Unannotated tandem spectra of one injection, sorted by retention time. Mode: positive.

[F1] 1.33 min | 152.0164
152.016	100
135.055	1
134.061	1
129.021	1
124.040	1
107.960	2
107.000	1
105.933	1
78.011	1
72.072	1
65.048	1
62.066	1
61.029	1
57.084	1
56.075	1

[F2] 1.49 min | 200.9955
195.967	27
177.979	100
177.957	31
177.071	14
159.969	29
149.984	75
136.953	33
131.975	30
127.085	13
94.893	14
75.964	15
68.021	12
62.030	13
53.940	12

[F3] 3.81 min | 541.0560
523.276	5
271.031	67
156.011	100

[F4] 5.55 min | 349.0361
332.832	13
331.151	13
326.041	23
296.131	14
291.120	25
261.145	15
250.007	14
247.778	12
246.206	26
217.200	13
199.828	13
193.044	96
192.037	100
156.029	13
149.004	14
142.840	12
136.831	15
131.145	13
129.869	12
69.882	12
67.038	15

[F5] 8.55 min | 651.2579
338.125	73
337.123	100
336.120	71
184.109	8

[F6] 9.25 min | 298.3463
298.346	100
298.303	8
298.283	1
297.298	53
297.270	1
297.256	1
297.237	1

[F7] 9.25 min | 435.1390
435.139	24
430.134	100
412.123	73
407.118	61
394.110	11
389.106	9
257.064	3

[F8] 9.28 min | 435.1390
435.139	29
430.134	100
412.122	85
407.118	91
394.110	13
389.106	15
369.081	3
351.066	3
271.078	4
229.031	4

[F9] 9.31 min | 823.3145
823.311	31
751.289	28
711.260	6
679.267	9
113.059	100

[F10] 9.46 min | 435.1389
435.140	5
430.136	24
412.123	23
407.118	100
389.107	15
387.092	3
369.081	10
312.945	6

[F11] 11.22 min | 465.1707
460.165	26
455.160	18
437.148	100
399.111	11
395.102	18
383.116	11
381.101	36
353.070	22
339.055	26
325.039	23
311.024	27
303.018	10
301.145	12
301.003	10
299.023	29
297.008	46
285.008	26
232.074	10
218.059	57
205.052	15
204.044	30
195.067	11

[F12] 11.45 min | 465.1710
460.165	32
455.159	20
437.149	100
399.112	13
395.099	18
383.115	14
381.102	40
353.070	28
339.055	28
325.039	29
311.023	35
303.020	10
301.144	19
301.003	12
299.024	33
297.007	49
285.008	32
232.075	11
218.059	68
205.052	14
204.044	34
195.067	13

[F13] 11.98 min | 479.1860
479.185	27
474.180	100
469.174	12
456.169	17
451.164	52
399.307	9
395.117	15
353.071	8
341.070	8
339.055	11
327.054	11
316.168	22
315.162	11
301.002	8
288.137	14
275.129	17
274.122	43
261.114	26
260.106	53
247.098	12
246.090	27
191.036	12

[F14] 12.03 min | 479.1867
479.185	24
474.180	100
469.175	12
456.169	17
451.164	61
395.117	17
341.070	10
339.054	14
327.055	13
325.038	10
316.169	25
315.161	10
301.003	9
288.138	11
275.130	13
274.122	43
261.114	22
260.106	54
247.098	13
246.091	29
232.075	10
191.036	12

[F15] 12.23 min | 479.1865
479.184	16
474.179	86
469.175	19
456.172	20
451.164	100
395.115	33
367.086	13
353.070	15
339.056	26
327.056	13
325.039	23
316.167	25
315.161	18
313.037	26
311.023	28
287.129	14
274.122	36
261.113	21
260.106	46
246.091	39
232.074	38
218.059	15

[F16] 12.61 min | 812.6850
812.681	100
602.497	3
569.497	17
517.652	2
475.348	20
382.687	2
369.059	1
230.010	1
117.998	1

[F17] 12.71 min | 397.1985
397.198	100
379.312	10
317.240	1
183.965	1
160.948	2
142.938	16

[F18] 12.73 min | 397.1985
397.198	100
379.312	12
317.243	1
183.965	1
160.948	1
142.938	16

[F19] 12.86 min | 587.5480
587.546	100
587.465	1
587.430	2
587.379	1

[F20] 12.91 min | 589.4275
589.552	34
589.426	84
589.353	1
589.308	1
589.252	1
588.549	100
588.475	2
588.382	1

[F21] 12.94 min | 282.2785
282.277	100
282.252	1
282.239	2
282.223	1
282.206	1
281.294	59
281.269	1
281.256	1
281.239	1

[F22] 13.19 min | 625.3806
569.325	8
513.254	100
485.253	4
457.192	33
401.130	8
171.013	12
57.028	4

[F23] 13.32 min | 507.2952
427.336	100
411.780	8
371.161	92
274.855	6
271.793	7
237.784	7
169.988	6
164.046	7
64.066	5
57.933	6

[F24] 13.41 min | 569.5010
569.502	100
479.278	11
457.198	3
456.094	2
412.254	2
385.176	12
332.788	2
325.716	3
254.248	3
236.911	1
218.092	1
192.218	1
172.913	1
142.988	1

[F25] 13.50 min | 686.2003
431.084	12
420.990	9
375.076	8
361.024	100
360.027	45
359.026	81
357.066	26
356.068	13
355.068	21
303.018	7
301.058	13
300.061	9
299.060	17
285.008	7
241.091	14
240.094	12
239.094	45
227.039	10
225.042	24
167.054	41
114.072	15
91.057	37

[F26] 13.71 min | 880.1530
670.955	23
596.938	15
554.979	24
536.968	34
535.974	12
534.972	14
480.958	18
420.992	16
418.997	15
359.030	12
301.058	27
300.063	19
299.061	40
241.092	22
240.094	20
239.094	77
225.041	18
169.052	11
168.055	15
167.055	100
149.044	23
91.057	29

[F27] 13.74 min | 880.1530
670.957	20
554.977	19
553.981	12
536.966	30
535.964	18
462.949	12
420.992	15
419.994	14
418.994	12
355.069	13
301.059	13
300.060	16
299.060	47
285.009	11
241.089	19
240.095	17
239.094	84
225.041	20
168.054	17
167.055	100
149.044	23
91.057	33

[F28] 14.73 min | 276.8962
276.896	36
266.908	22
264.897	13
262.258	6
253.880	100
248.902	10
238.919	10
235.869	9
235.168	16
227.894	12
226.893	14
225.885	18
215.901	34
213.885	7
197.891	7
194.251	6
188.838	6
148.104	7
145.921	6
142.877	5
73.073	5
50.914	5

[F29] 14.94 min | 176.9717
176.971	92
174.951	5
169.977	29
168.064	4
159.079	5
153.955	16
153.937	21
149.023	26
146.961	100
143.927	7
135.944	5
135.020	5
131.973	5
128.950	62
123.943	8
121.099	6
106.978	11
93.032	4
88.968	7
83.085	5
80.035	5
51.912	5

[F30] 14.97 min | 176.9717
176.971	98
169.976	32
159.080	16
159.043	6
158.959	6
153.955	16
153.936	19
149.023	34
146.961	100
135.944	18
128.950	84
120.137	6
108.957	7
106.978	9
82.992	5
64.884	5

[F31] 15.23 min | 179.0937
179.093	45
137.082	100
95.060	4

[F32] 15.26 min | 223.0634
223.062	100
207.032	7
172.930	7
167.864	7
116.960	8
116.025	7
89.879	7
64.064	8
63.070	7

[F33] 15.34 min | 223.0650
223.062	100
159.124	10
144.120	7
111.091	7
98.036	7
90.018	6
84.035	6
82.914	7
76.093	6
75.931	7
63.004	6
60.081	7
52.037	6

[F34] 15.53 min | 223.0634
223.063	100
207.031	9
139.128	6
128.142	6
122.922	5
81.885	5
68.954	5
64.956	5
64.896	4

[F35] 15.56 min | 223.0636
223.062	100
219.988	5
198.026	6
153.123	5
105.104	5
103.994	6
88.105	5
83.098	6
56.926	5
51.997	4

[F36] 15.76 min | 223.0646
223.062	100
205.085	6
184.042	5
142.914	5
127.132	7
72.877	4
71.018	4
65.038	6
64.092	4
62.037	4

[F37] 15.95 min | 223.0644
223.063	100
127.067	4
97.979	4
81.107	4
52.914	4
50.912	3

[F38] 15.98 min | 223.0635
223.063	100
197.847	5
182.861	5
180.209	4
125.949	4
114.956	5
95.913	4
71.985	5

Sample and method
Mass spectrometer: LTQ Orbitrap Elite
Run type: blank
Method: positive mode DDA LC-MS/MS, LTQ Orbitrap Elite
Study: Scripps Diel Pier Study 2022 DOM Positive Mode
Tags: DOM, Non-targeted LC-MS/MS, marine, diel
